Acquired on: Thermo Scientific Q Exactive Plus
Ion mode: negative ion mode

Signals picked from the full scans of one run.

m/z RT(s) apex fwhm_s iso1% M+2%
267.0730 51 1.9e6 7 - -
221.0670 51 1.9e6 5 - -
216.0516 51 1.8e6 3 - -
119.0350 51 1.8e6 7 - -
229.0832 51 1.7e6 3 - -
184.0254 51 1.6e6 2 - -
232.0465 51 1.6e6 2 - -
317.0994 51 1.6e6 5 - -
159.0300 51 1.5e6 7 - -
319.1150 51 1.5e6 3 - -
246.0623 51 1.4e6 4 - -
230.0673 51 1.4e6 5 - -
158.0460 51 1.4e6 3 - -
156.0305 51 1.3e6 2 - -
219.0513 51 1.3e6 7 - -
249.0619 51 1.2e6 3 - -
243.0989 51 1.2e6 3 - -
233.0669 51 1.2e6 4 - -
292.1041 51 1.2e6 3 - -
188.0567 52 1.4e7 4 8 -
145.0144 52 7.4e6 3 4 -
89.0245 52 7.1e6 5 - -
103.0038 52 7.1e6 4 - -
218.0673 52 4.3e6 5 8 -
182.0462 52 3.2e6 4 - -
101.0245 52 3.0e6 5 - -
186.0411 52 2.1e6 4 - -
222.0408 52 1.8e6 4 - -
87.0088 53 6.1e6 5 3 -
89.0245 54 4.4e7 2 3 -
175.0249 54 3.9e7 5 6 1
157.0144 54 7.0e6 5 5 -
161.0457 55 5.6e6 8 7 -
179.0021 55 2.3e6 4 - -
200.0566 55 2.2e6 3 - -
187.0250 55 2.2e6 3 - -
133.0507 55 1.7e6 4 - -
185.0093 55 1.3e6 3 - -
186.0773 55 1.2e6 4 - -
130.0874 56 2.5e6 6 6 -
147.0663 56 1.3e6 5 - -
117.0193 56 3.2e7 5 4 1
159.0664 56 3.7e6 5 7 -
125.0357 56 1.8e6 7 - -
138.0197 56 1.2e6 6 - -
184.0617 58 1.2e6 6 8 -
89.0245 60 7.7e6 5 - -
164.0718 63 1.7e6 7 9 -
133.0143 74 3.9e6 6 4 1
89.0245 75 2.6e6 9 - -
103.0037 76 3.7e6 2 - -
147.0299 77 1.0e8 3 5 1
89.0244 77 8.4e7 3 3 1
202.0722 77 4.2e7 3 8 -
129.0194 77 1.6e7 3 - -
135.0313 77 1.6e7 3 - -
174.0408 77 1.5e7 3 - -
111.0200 77 1.4e7 3 4 2
191.0199 77 1.1e7 3 - -
128.0353 77 1.0e7 3 5 -
167.0211 77 8.1e6 3 - -
290.0883 77 7.5e6 3 10 -
148.0438 77 5.7e6 4 6 3
145.0143 77 5.7e6 3 6 -
161.0456 77 5.5e6 3 7 -
152.0295 77 5.1e6 3 - -
177.0406 77 4.6e6 4 7 -
163.0613 77 4.5e6 3 8 -
198.0409 77 3.5e6 5 8 -
260.0777 77 3.1e6 3 14 -
186.0409 77 3.0e6 3 - -
122.0248 77 3.0e6 3 8 -
101.0244 77 2.7e6 3 5 -
175.0249 77 2.7e6 3 7 -
160.0616 77 2.5e6 3 - -
243.0623 77 2.4e6 3 - -
193.0718 77 2.4e6 3 7 -
204.0514 77 2.4e6 3 - -
175.0725 77 2.3e6 3 - -
172.0617 77 2.0e6 3 - -
173.0568 77 2.0e6 3 - -
204.0877 77 1.9e6 3 - -
333.0946 77 1.9e6 3 - -
216.0514 77 1.8e6 3 - -
191.0563 77 1.7e6 3 10 -
103.0401 77 1.7e6 3 - -
130.0510 77 1.5e6 4 - -
232.0463 77 1.4e6 3 - -
138.0197 77 1.2e6 3 - -
229.0831 77 1.2e6 3 - -
218.0671 77 1.2e6 3 - -
243.0987 77 1.2e6 4 - -
188.0565 80 2.1e7 5 7 1
205.0354 80 4.9e6 4 7 -
180.0666 81 4.3e7 4 9 -
159.0663 81 2.9e6 4 7 -
133.0507 81 2.5e6 4 5 -
245.1143 81 1.5e6 4 9 -
174.0773 84 3.1e6 5 7 -
161.0456 84 2.4e6 4 - -
115.0037 86 3.2e6 4 4 1
179.0021 87 1.4e6 6 5 4
260.0235 87 1.6e6 5 8 4
175.0248 88 2.9e7 6 7 1
157.0143 88 5.4e6 6 6 1
147.0300 88 5.1e6 5 5 -
117.0193 89 5.3e7 6 4 1
218.0671 90 4.6e6 5 8 1
222.0409 90 3.0e6 6 12 1
173.0932 90 1.9e6 5 8 -
231.0988 93 1.6e6 6 9 5
89.0245 94 2.6e6 8 - -
202.0723 94 1.4e6 8 9 -
245.1144 95 3.3e6 6 11 1
147.0664 96 2.1e6 7 6 -
130.0873 96 7.9e6 6 6 -
161.0456 97 4.8e6 3 6 1
218.1035 97 1.3e6 29 9 -
125.0357 99 7.4e6 6 5 -
89.0245 100 2.1e6 4 - -
159.0664 101 2.4e6 3 - -
251.0787 104 2.1e6 7 10 1
180.0529 104 1.2e6 7 5 -
182.0461 105 2.2e6 9 8 1
89.0245 106 2.2e6 5 - -
138.0197 106 1.6e6 8 6 -
159.0664 107 8.3e6 6 8 1
159.0664 115 2.7e6 2 - -
103.0401 115 2.0e6 9 4 1
267.0737 115 1.7e6 7 10 1
159.0664 116 3.0e6 3 - -
89.0245 116 2.2e6 8 - -
211.0726 119 1.2e6 7 10 1
89.0244 120 2.0e6 2 - -
89.0245 125 1.9e6 3 - -
202.0723 125 1.5e6 7 9 -
89.0245 127 2.0e6 3 - -
89.0245 128 1.8e6 2 - -
89.0244 132 1.9e6 3 - -
131.0350 134 2.7e6 8 5 1
115.0401 136 1.6e6 17 - -
89.0245 138 1.6e6 3 - -
89.0245 142 1.9e6 12 - -
164.0718 142 1.7e6 3 - -
165.0418 142 1.2e6 3 - -
165.0418 145 1.5e6 5 6 -
164.0718 146 5.1e6 4 - -
115.0400 149 5.6e6 8 5 1
191.0562 152 1.6e6 7 7 1
164.0717 155 1.0e7 9 10 -
89.0244 155 2.0e6 2 - -
89.0244 157 2.0e6 4 - -
287.0885 157 1.6e6 9 11 -
304.0787 157 1.6e6 9 11 2
165.0750 159 1.8e6 4 - -
164.0717 162 2.3e7 7 10 -
89.0244 163 2.0e6 8 - -
89.0244 169 1.6e6 3 - -
131.0350 185 2.1e6 8 5 1
89.0244 188 1.7e6 2 - -
187.1089 193 2.1e6 8 8 1
89.0244 200 1.8e6 18 - -
245.1143 201 1.2e6 9 11 1
259.1299 202 1.7e6 8 12 1
218.1033 204 1.1e7 9 10 1
89.0244 205 1.8e6 2 - -
89.0244 216 1.8e6 4 - -
89.0244 222 1.6e6 2 - -
165.0306 234 1.2e6 3 - -
206.0459 234 2.3e6 6 10 1
89.0244 236 1.7e6 7 - -
149.0277 237 1.9e6 4 - -
165.0305 238 3.8e6 5 8 -
89.0244 238 1.8e6 9 - -
216.0878 241 1.3e6 5 10 -
149.0277 243 3.4e6 6 - -
149.0277 247 4.5e6 5 - -
118.0592 247 1.4e6 2 14 -
117.0557 249 3.5e7 5 6 1
149.0277 249 5.7e6 2 - -
149.0277 254 1.5e7 5 6 4
89.0244 254 1.7e6 5 - -
89.0244 256 1.6e6 2 - -
230.9970 257 3.2e6 4 9 5
89.0244 261 1.7e6 2 - -
89.0244 263 1.7e6 4 - -
123.0452 264 1.8e6 7 - -
254.0672 265 1.8e6 4 11 1
123.0452 267 4.0e6 3 7 -
89.0244 269 1.7e6 7 - -
203.0826 272 1.9e7 4 12 -
407.1723 272 1.5e6 3 23 3
251.1136 273 2.2e6 4 11 -
181.0506 274 2.0e7 4 10 1
89.0244 274 1.7e6 3 - -
227.1402 275 2.3e6 10 - -
89.0245 276 1.4e6 3 - -
259.1301 283 1.2e6 4 11 -
89.0245 283 1.5e6 8 - -
190.0545 285 2.6e6 4 8 4
129.0557 286 5.8e6 5 - -
89.0244 289 1.6e6 7 - -
216.0878 290 2.3e6 4 9 1
209.0933 295 1.8e6 3 11 1
89.0244 295 1.6e6 3 - -
89.0244 299 1.6e6 4 - -
129.0557 299 2.3e7 5 7 1
89.0245 302 1.4e6 2 - -
89.0245 303 1.6e6 8 - -
175.0612 305 7.9e6 4 7 1
137.0245 308 3.1e6 5 7 1
295.1400 308 2.3e6 3 13 2
257.1396 311 2.2e6 3 13 1
89.0245 311 1.6e6 5 - -
89.0245 316 1.5e6 5 - -
305.0779 319 1.2e6 4 14 -
89.0244 320 1.7e6 8 - -
206.0459 321 1.7e7 4 11 1
269.0416 321 2.0e6 4 11 2
165.0193 328 1.7e6 5 - -
129.0557 329 2.8e7 4 7 1
151.0401 330 1.6e6 4 8 -
165.0193 331 3.3e6 5 - -
254.1763 331 2.4e6 3 15 1
89.0244 334 1.5e6 6 - -
159.0663 335 1.7e6 4 7 -
268.1351 336 3.8e6 4 13 1
165.0193 336 2.5e6 3 - -
339.1660 336 2.4e6 3 15 2
165.0193 340 1.2e7 2 9 1
89.0244 340 1.8e6 6 - -
305.0701 341 2.2e6 3 14 4
121.0295 341 2.1e6 3 7 -
229.0983 342 4.9e6 4 14 1
89.0244 342 1.5e6 15 - -
201.1134 344 2.3e6 4 11 1
504.1778 355 1.6e6 3 28 6
131.0713 356 3.9e6 3 - -
383.1922 359 2.9e6 3 17 3
285.1706 360 2.3e7 4 17 2
348.1663 360 2.1e6 4 16 3
229.0982 361 1.7e6 4 14 -
89.0244 361 1.7e6 7 - -
131.0713 364 4.0e7 5 - -
89.0244 364 1.8e6 9 - -
131.0712 368 9.3e7 5 - -
121.0294 368 4.4e6 6 8 -
85.0658 368 1.2e6 5 - -
89.0244 372 1.6e6 2 - -
441.0127 373 9.0e6 3 15 95
458.0028 373 5.2e6 7 14 96
445.0065 373 2.6e6 3 15 10
461.9967 373 1.5e6 6 14 12
527.0860 373 3.0e6 3 21 101
299.1500 373 1.2e6 3 15 -
131.0713 375 9.5e7 4 6 1
85.0659 375 1.5e6 4 6 -
89.0244 375 1.7e6 5 - -
172.0980 376 1.6e6 4 8 -
89.0245 378 1.5e6 3 - -
427.2184 379 2.3e6 3 20 4
190.0512 383 6.0e6 4 11 -
89.0245 387 1.3e6 3 - -
240.0880 389 5.2e6 3 12 1
172.0980 392 3.4e6 4 8 1
225.1135 393 4.4e6 7 13 1
264.0879 396 8.1e6 3 13 1
89.0245 396 1.5e6 2 - -
471.2449 397 2.0e6 3 22 4
189.0770 398 1.4e6 4 9 1
209.0457 400 2.7e6 3 10 1
89.0245 404 1.4e6 9 - -
89.0245 406 1.3e6 5 - -
89.0245 409 1.4e6 1 - -
515.2711 413 1.8e6 3 25 5
165.0558 414 1.2e7 4 9 -
227.1291 414 1.2e6 6 12 -
321.1458 414 2.4e6 7 16 2
89.0245 414 1.3e6 4 - -
173.0820 416 3.5e6 3 8 1
166.0591 416 1.6e6 3 - -
165.0558 417 2.3e7 3 - -
89.0244 419 1.6e6 11 - -
195.0663 420 2.3e6 4 11 -
165.0556 421 7.5e7 5 10 -
147.0451 421 3.7e6 3 8 -
119.0501 421 2.1e6 8 7 -
166.0590 425 4.7e6 3 - -
211.0612 425 4.6e6 4 11 1
209.0820 425 3.4e6 3 11 -
121.0658 425 3.3e6 3 8 -
331.1187 425 2.5e6 3 19 2
559.2969 428 1.7e6 3 26 6
89.0246 430 1.2e6 3 - -
525.3073 433 3.0e6 3 31 6
398.2186 434 1.3e6 3 21 3
89.0245 434 1.4e6 8 - -
89.0245 440 1.3e6 2 - -
603.3237 441 1.2e6 3 31 7
89.0245 441 1.4e6 13 - -
217.1084 442 1.3e6 3 10 1
204.0668 449 7.7e6 4 12 -
89.0245 449 1.3e6 3 - -
89.0245 453 1.3e6 3 - -
415.2023 457 1.2e6 4 20 3
186.1138 459 1.4e6 4 9 -
89.0245 459 1.3e6 9 - -
767.4510 467 1.3e6 3 36 10
144.0456 471 2.4e6 3 - -
89.0245 476 1.4e6 5 - -
811.4782 477 1.5e6 3 40 12
144.0455 479 1.5e7 4 10 -
89.0245 481 1.4e6 8 - -
283.0678 483 1.8e6 4 8 7
855.5309 487 1.3e6 3 41 12
187.0977 494 9.4e6 4 9 1
899.5594 495 1.4e6 3 43 13
89.0246 498 1.3e6 3 - -
245.1397 500 1.2e6 4 13 1
943.5704 503 1.2e6 3 46 14
89.0245 504 1.2e6 3 - -
89.0245 510 1.2e6 9 - -
987.5987 511 1.2e6 3 50 16
89.0245 517 1.3e6 9 - -
89.0246 521 1.2e6 3 - -
317.1510 525 4.5e6 3 18 2
89.0246 530 1.2e6 4 - -
199.0979 532 2.7e6 5 11 1
200.1296 534 1.2e6 4 10 -
243.1241 536 2.1e6 3 13 1
297.0983 536 1.5e6 3 15 2
89.0245 536 1.4e6 10 - -
283.1190 537 4.1e6 5 15 2
89.0245 542 1.2e6 13 - -
317.1510 542 4.5e6 3 19 2
255.0667 556 1.5e6 4 16 1
89.0245 557 1.2e6 4 - -
301.1449 558 5.5e6 3 19 2
89.0246 564 1.3e6 3 - -
193.0871 567 9.0e6 3 12 -
89.0245 569 1.3e6 4 - -
89.0245 569 1.3e6 9 - -
589.3033 570 3.0e7 4 38 8
201.1134 570 2.2e6 4 11 1
89.0245 575 1.2e6 7 - -
549.2345 577 1.3e6 3 31 6
89.0245 593 1.2e6 4 - -
485.2217 605 1.6e6 3 27 3
399.1847 607 2.5e6 4 20 3
815.5913 608 5.8e6 3 50 16
407.2801 608 5.3e7 3 26 4
453.2857 608 3.1e7 3 27 5
470.2758 608 2.0e6 3 27 5
492.2968 608 1.3e6 3 29 6
475.2677 608 1.3e6 4 27 6
89.0244 609 1.4e6 6 - -
89.0245 612 1.2e6 2 - -
89.0245 613 1.2e6 9 - -
485.2215 625 1.8e6 4 26 2
112.9856 632 1.2e6 28 - -
451.2701 636 1.7e7 3 27 4
487.2371 636 2.8e6 3 28 3
405.2643 636 1.9e6 3 26 4
89.0244 636 1.2e6 10 - -
215.1290 643 1.3e6 4 12 -
449.2545 651 2.1e6 4 28 3
471.2421 651 2.2e7 4 27 3
89.0244 652 1.2e6 3 - -
112.9856 653 1.3e6 19 - -
293.1396 654 1.8e6 4 18 1
345.2282 658 6.4e6 3 19 3
89.0245 660 1.2e6 2 - -
469.2266 661 5.0e6 4 27 2
227.1290 661 3.9e6 5 13 1
453.2856 667 1.8e8 4 28 5
407.2799 667 1.5e8 4 25 4
815.5909 667 8.6e7 3 53 15
470.2757 667 1.2e7 4 25 4
813.5757 667 8.9e6 3 54 -
90.6210 667 5.0e6 2 - -
492.2967 667 4.0e6 5 28 6
90.7325 667 2.7e6 3 - -
443.2569 667 2.6e6 5 24 35
837.5979 667 2.4e6 4 53 18
405.2646 668 1.2e7 4 26 8
451.2702 668 5.3e6 4 28 -
475.2676 669 1.4e6 8 28 6
89.0244 670 1.3e6 71 - -
112.9856 671 1.3e6 19 - -
471.2421 671 1.4e6 4 28 16
551.3046 673 3.0e6 3 33 5
487.2368 673 9.6e6 3 26 3
357.0617 676 7.7e6 4 19 3
405.2644 678 2.3e7 3 26 -
451.2700 678 1.0e7 3 27 -
399.1847 678 1.9e6 4 23 4
329.2334 679 3.2e6 4 20 2
257.0821 679 1.6e6 4 15 1
453.2857 681 4.7e6 3 29 5
407.2801 681 4.7e6 3 26 4
